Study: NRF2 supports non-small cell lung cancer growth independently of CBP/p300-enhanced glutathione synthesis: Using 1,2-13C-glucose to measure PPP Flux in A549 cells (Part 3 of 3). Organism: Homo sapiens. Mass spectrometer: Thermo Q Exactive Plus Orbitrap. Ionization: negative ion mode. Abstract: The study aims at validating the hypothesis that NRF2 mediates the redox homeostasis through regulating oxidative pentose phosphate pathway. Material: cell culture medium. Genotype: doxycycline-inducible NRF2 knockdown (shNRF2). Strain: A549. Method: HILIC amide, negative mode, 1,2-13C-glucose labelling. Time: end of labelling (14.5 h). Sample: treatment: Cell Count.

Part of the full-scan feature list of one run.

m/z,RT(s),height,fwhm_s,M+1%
116.933,137,1.7e5,1,-
146.965,138,1.4e6,17,-
130.991,138,3.4e5,18,-
132.922,138,1.6e5,7,-
248.847,139,2.8e5,5,-
116.933,139,1.7e5,4,-
145.051,140,1.1e5,1,-
107.035,140,2.2e5,1,-
257.819,140,1.7e5,3,-
255.822,140,1.6e5,2,-
94.924,140,1.4e5,8,-
120.056,140,1.3e5,1,-
130.040,140,1.1e5,1,-
249.101,140,2.5e5,5,-
112.050,142,2.1e5,5,-
91.029,142,5.5e5,6,-
255.822,142,1.9e5,2,-
153.868,142,1.8e5,2,-
155.865,142,1.2e5,7,-
116.933,143,1.4e5,2,-
145.051,143,1.9e5,1,-
248.986,144,3.0e5,16,-
248.847,144,2.4e5,3,-
116.933,145,1.7e5,2,-
91.029,145,7.3e5,3,-
107.043,145,3.5e5,1,-
115.039,145,3.4e5,15,-
145.051,145,3.2e5,1,-
159.067,145,1.8e5,1,-
118.040,145,1.7e5,3,-
134.071,145,1.2e5,1,-
186.113,146,1.7e6,4,10
249.100,146,2.7e5,3,-
68.013,146,2.6e5,1,-
136.051,146,1.8e5,2,-
148.051,146,1.7e5,1,-
175.062,146,1.4e5,1,-
138.066,146,1.3e5,1,-
383.881,146,2.1e5,16,-
216.981,146,2.0e5,3,-
116.933,146,1.9e5,2,-
248.846,147,2.5e5,5,-
109.040,148,7.4e5,3,-
91.029,148,6.3e5,3,-
116.933,148,1.6e5,2,-
101.023,149,6.9e5,2,-
249.100,150,2.2e5,3,-
101.023,150,8.3e5,2,-
92.024,151,4.2e5,3,-
106.005,151,1.1e5,1,-
107.037,151,1.1e5,1,-
190.073,151,1.1e5,2,-
101.023,152,8.5e5,2,5
248.846,152,2.1e5,3,-
116.933,152,1.6e5,4,-
68.013,153,6.3e5,1,-
98.024,153,3.3e5,25,-
66.009,153,1.9e5,1,-
82.040,153,1.5e5,3,-
124.051,153,1.6e6,2,5
132.056,153,1.5e6,2,7
145.051,153,1.3e6,1,4
92.024,153,1.3e6,1,-
130.040,153,1.2e6,1,8
107.035,153,1.1e6,2,3
120.056,153,9.6e5,2,6
131.035,153,9.5e5,1,8
116.024,153,9.2e5,1,-
157.051,153,7.6e5,1,-
163.062,153,7.4e5,2,7
118.040,153,7.4e5,2,-
90.009,153,7.0e5,1,-
171.067,153,6.6e5,1,-
136.051,153,6.1e5,2,-
148.051,153,5.9e5,2,9
121.051,153,5.6e5,2,-
105.045,153,5.6e5,1,9
122.035,153,5.4e5,2,-
123.055,153,5.3e5,4,7
134.035,153,5.1e5,2,-
159.067,153,4.9e5,1,-
186.078,153,4.6e5,1,10
133.051,153,4.4e5,2,-
150.066,153,4.2e5,1,-
95.024,153,4.2e5,2,-
110.035,153,4.0e5,2,-
104.024,153,4.0e5,1,-
144.056,153,3.8e5,1,-
147.067,153,3.8e5,2,-
134.071,153,3.7e5,2,-
97.040,153,3.7e5,2,-
177.077,153,3.1e5,1,-
175.062,153,3.1e5,2,-
117.020,153,3.0e5,1,-
82.029,153,2.9e5,3,-
198.078,153,2.8e5,1,-
89.013,153,2.7e5,1,-
172.062,153,2.7e5,2,-
107.024,153,2.6e5,2,-
108.056,153,2.5e5,1,-
155.035,153,2.5e5,1,-
138.066,153,2.5e5,2,-
173.082,153,2.5e5,2,-
143.035,153,2.5e5,2,-
183.067,153,2.4e5,1,-
121.040,153,2.3e5,1,-
79.029,153,2.3e5,1,-
202.073,153,2.3e5,1,-
149.046,153,2.2e5,2,-
142.040,153,2.2e5,1,-
162.066,153,2.2e5,2,-
108.019,153,2.1e5,2,-
189.078,153,2.1e5,2,-
249.100,153,2.1e5,3,-
96.055,153,2.1e5,1,-
161.046,153,2.1e5,2,-
187.061,153,2.0e5,3,-
146.071,153,2.0e5,3,-
144.043,153,2.0e5,2,-
65.997,153,2.0e5,1,-
184.062,153,1.9e5,1,-
225.089,153,1.9e5,2,-
160.051,153,1.8e5,1,-
210.078,153,1.8e5,1,-
169.051,153,1.7e5,1,-
120.019,153,1.7e5,1,-
205.072,153,1.7e5,2,-
161.082,153,1.6e5,1,-
93.008,153,1.5e5,1,-
170.046,153,1.5e5,1,-
156.056,153,1.5e5,1,20
212.094,153,1.5e5,3,-
178.062,153,1.5e5,2,-
200.094,153,1.5e5,1,-
201.078,153,1.4e5,1,-
67.029,153,1.4e5,1,-
158.046,153,1.4e5,2,-
213.089,153,1.4e5,1,-
135.055,153,1.3e5,1,-
135.067,153,1.3e5,2,-
214.073,153,1.3e5,1,-
119.024,153,1.3e5,2,-
158.071,153,1.3e5,1,-
237.089,153,1.3e5,1,-
146.035,153,1.2e5,2,-
196.062,153,1.2e5,1,-
160.062,153,1.2e5,3,-
185.082,153,1.2e5,2,-
228.089,153,1.2e5,1,-
81.045,153,1.2e5,2,-
173.046,153,1.2e5,2,-
174.066,153,1.1e5,1,-
115.029,153,1.1e5,3,-
164.046,153,1.1e5,2,-
117.045,153,1.1e5,1,-
224.094,153,1.1e5,1,-
128.011,153,1.1e5,1,-
164.082,153,1.0e5,2,-
147.030,153,1.0e5,2,-
216.089,153,1.3e5,2,-
132.056,155,5.4e5,2,-
130.040,155,4.5e5,2,-
131.035,155,3.3e5,2,-
105.045,155,2.3e5,2,-
101.023,155,4.4e5,7,-
157.051,155,3.3e5,2,-
107.024,155,2.0e5,2,-
149.046,155,1.3e5,2,-
91.029,156,8.1e5,4,-
157.036,156,5.5e5,3,4
148.051,156,3.8e5,2,-
122.035,156,3.5e5,2,-
136.051,156,3.3e5,2,-
134.035,156,3.3e5,2,-
171.067,156,2.9e5,2,-
159.067,156,2.3e5,3,-
150.066,156,1.9e5,1,-
121.040,156,1.9e5,1,-
175.062,156,1.9e5,2,-
189.078,156,1.6e5,2,-
160.051,156,1.5e5,1,-
108.019,156,1.5e5,1,-
146.071,156,1.1e5,2,-
146.035,156,1.1e5,2,-
133.040,156,1.1e5,2,-
125.035,156,1.1e5,1,-
164.046,156,1.0e5,2,-
249.097,156,1.7e5,2,-
248.986,156,2.8e5,6,-
248.846,156,2.7e5,3,-
99.925,156,2.1e5,3,-
350.861,156,1.2e5,3,-
248.956,156,1.2e5,12,-
131.035,157,2.8e5,1,-
121.051,157,2.1e5,2,-
144.056,157,1.6e5,3,-
162.066,157,1.4e5,3,-
249.100,157,2.2e5,3,-
357.062,157,1.5e5,3,-
127.000,158,7.3e5,15,-
134.046,158,5.1e5,10,-
185.154,159,2.6e5,97,-
101.060,159,1.9e5,29,-
116.933,159,1.6e5,7,-
248.847,159,1.8e5,3,-
300.182,159,1.7e5,3,23
136.060,160,2.8e5,3,-
248.963,160,2.5e5,18,-
248.986,160,2.1e5,5,-
249.100,161,1.8e5,3,-
116.933,161,1.6e5,2,-
115.920,162,1.1e5,8,-
248.846,162,1.9e5,3,-
325.089,162,1.1e5,5,-
106.040,163,1.6e6,1,-
151.025,163,5.7e5,3,5
103.039,164,1.6e5,4,-
129.091,164,3.0e5,14,-
249.100,164,1.7e5,4,-
134.046,164,5.8e5,2,-
132.056,164,1.5e5,2,-
215.067,164,1.4e5,7,-
169.877,165,2.1e5,22,-
116.933,165,1.6e5,4,-
248.846,166,1.6e5,4,-
172.097,166,1.2e5,2,-
127.000,166,7.9e5,2,-
248.984,166,1.9e5,12,-
94.979,167,4.3e5,40,-
135.019,167,1.3e5,19,-
134.046,167,5.8e5,2,-
143.107,167,2.9e5,49,-
249.100,167,1.6e5,3,-
145.051,167,2.8e5,2,-
130.040,167,2.6e5,3,-
157.051,167,1.8e5,2,-
60.019,168,1.3e5,2,-
133.051,168,1.2e5,2,-
134.046,168,5.2e5,2,-
107.035,168,3.2e5,2,-
225.113,168,2.4e5,4,-
163.062,168,1.8e5,2,-
91.029,169,6.5e5,7,-
132.056,169,2.9e5,2,-
131.035,169,1.2e5,3,-
188.971,169,2.9e5,3,-
144.922,169,1.9e5,3,-
115.920,169,1.7e5,5,-
127.000,169,9.7e5,3,-
100.932,169,6.2e5,3,-
140.985,169,5.8e5,7,-
248.847,169,1.7e5,6,-
134.046,169,5.5e5,3,-
135.067,170,4.6e5,1,-
134.063,171,2.3e5,1,-
132.056,172,5.2e5,3,-
133.060,172,4.2e5,2,-
130.050,172,1.1e5,3,-
83.024,172,1.0e6,3,-
82.029,172,2.2e5,33,-
110.035,172,2.1e5,3,-
136.051,172,2.1e5,3,-
134.071,172,1.1e5,3,-
134.046,172,5.9e5,4,-
68.013,172,3.3e5,3,-
97.040,172,2.0e5,3,-
122.035,172,1.9e5,3,-
82.040,172,1.2e5,5,-
189.077,172,1.1e5,2,-
135.067,173,1.4e6,2,-
133.051,173,1.8e5,3,-
109.040,173,7.7e5,3,-
124.051,173,4.7e5,4,-
107.035,173,3.9e5,3,-
120.056,173,2.9e5,3,-
163.062,173,2.5e5,3,-
118.040,173,2.4e5,3,-
121.051,173,1.8e5,2,-
175.062,173,1.3e5,3,-
107.024,173,1.1e5,3,-
172.062,173,1.1e5,2,-
92.024,173,2.7e5,3,-
145.051,174,4.8e5,2,-
130.040,174,4.2e5,2,-
157.051,174,3.5e5,2,-
171.067,174,2.8e5,2,-
148.051,174,2.6e5,3,-
105.045,174,2.6e5,3,-
131.035,174,2.5e5,3,-
159.067,174,2.4e5,2,-
186.078,174,2.4e5,2,-
147.067,174,2.0e5,3,-
134.035,174,1.9e5,3,-
144.056,174,1.8e5,3,-
150.066,174,1.6e5,3,-
162.066,174,1.2e5,2,-
198.078,174,1.2e5,2,-
173.082,174,1.1e5,3,-
177.077,174,1.1e5,3,-
171.946,175,2.9e5,15,-
109.040,176,6.9e5,3,-
148.051,176,2.3e5,2,-
136.051,176,1.8e5,2,-
186.078,176,1.4e5,3,-
173.953,176,1.6e5,15,-
203.044,177,1.6e5,11,-
145.050,177,3.8e5,4,-
120.056,177,3.0e5,3,-
105.045,177,2.8e5,1,-
133.051,177,2.4e5,3,-
157.050,177,2.3e5,2,-
131.035,177,2.3e5,1,-
134.035,177,1.9e5,1,-
135.970,178,6.2e5,28,-
218.103,178,4.3e5,2,-
248.963,178,3.8e5,7,-
129.091,178,3.1e5,29,-
125.899,178,1.7e5,3,-
281.099,178,1.5e5,2,-
264.997,178,1.4e5,6,-
269.249,178,1.3e5,22,-
93.034,178,1.1e5,4,-
114.933,178,1.4e6,2,-
210.931,178,7.5e5,31,-
94.979,178,7.1e5,12,8
99.925,178,3.7e5,3,-
171.138,178,2.8e5,51,-
116.967,178,2.0e5,2,-
247.014,178,1.9e5,12,-
201.037,178,1.5e5,10,-
175.001,178,1.2e5,19,-
318.029,178,1.1e5,2,-
134.046,178,9.5e5,3,-
209.934,178,2.5e5,31,-
173.033,178,2.1e5,9,-
249.097,178,1.9e5,2,-
289.102,179,4.5e5,3,20
116.923,179,1.9e5,2,-
134.894,179,1.0e6,21,-
248.847,179,2.6e5,4,-
213.186,179,2.0e5,57,-
333.092,179,1.9e5,2,-
303.013,179,1.6e5,6,-
116.887,179,2.2e5,3,-
248.986,180,3.2e5,10,-
248.984,180,2.8e5,4,-
250.982,180,2.2e5,35,-
114.933,180,1.4e6,3,-
307.112,180,3.4e5,3,17
171.027,180,3.0e5,17,-
262.990,180,2.3e5,12,-
288.909,180,2.0e5,19,-
126.904,180,1.7e5,23,-
89.020,180,1.4e5,3,-
369.097,180,1.1e5,7,-
241.217,180,1.8e5,21,-
89.050,180,1.6e5,3,-
249.101,181,2.5e5,2,-
116.968,181,2.3e5,3,-
61.020,181,1.4e5,1,-
116.923,181,2.1e5,5,-
248.843,181,1.8e5,1,-
252.979,181,1.1e5,18,-
100.932,182,6.4e5,23,-
158.988,182,1.1e5,2,-
134.046,182,9.6e5,2,-
130.991,182,3.7e5,19,-
142.974,182,1.3e5,10,-
101.933,182,1.2e5,7,-
127.000,183,1.4e6,8,-
130.956,183,1.8e5,25,-
158.055,183,1.1e5,2,-
159.058,183,4.6e5,2,-
302.055,183,1.7e5,24,-
125.899,183,1.6e5,5,-
135.894,183,1.3e5,18,-
157.051,183,2.5e5,2,-
156.048,183,1.5e5,2,-
181.014,183,1.1e5,3,-
114.933,184,1.5e6,3,-
98.024,184,2.6e5,57,-
249.099,184,2.4e5,9,-
144.922,184,1.6e5,13,-
190.883,184,1.5e5,45,-
144.066,184,1.3e5,4,-
248.845,185,2.4e5,2,-
116.886,185,2.4e5,3,-
116.923,186,2.3e5,4,-
243.062,186,1.4e5,2,-
125.899,186,1.4e5,3,-
134.046,186,9.8e5,4,-
60.014,186,1.0e5,3,-
114.933,186,1.6e6,4,-
127.000,186,1.4e6,4,-
118.932,186,2.9e5,7,-
116.923,186,2.2e5,6,-
112.014,186,1.5e5,19,-
116.969,187,2.2e5,3,-
116.888,187,2.2e5,2,-
102.018,187,1.1e5,6,-
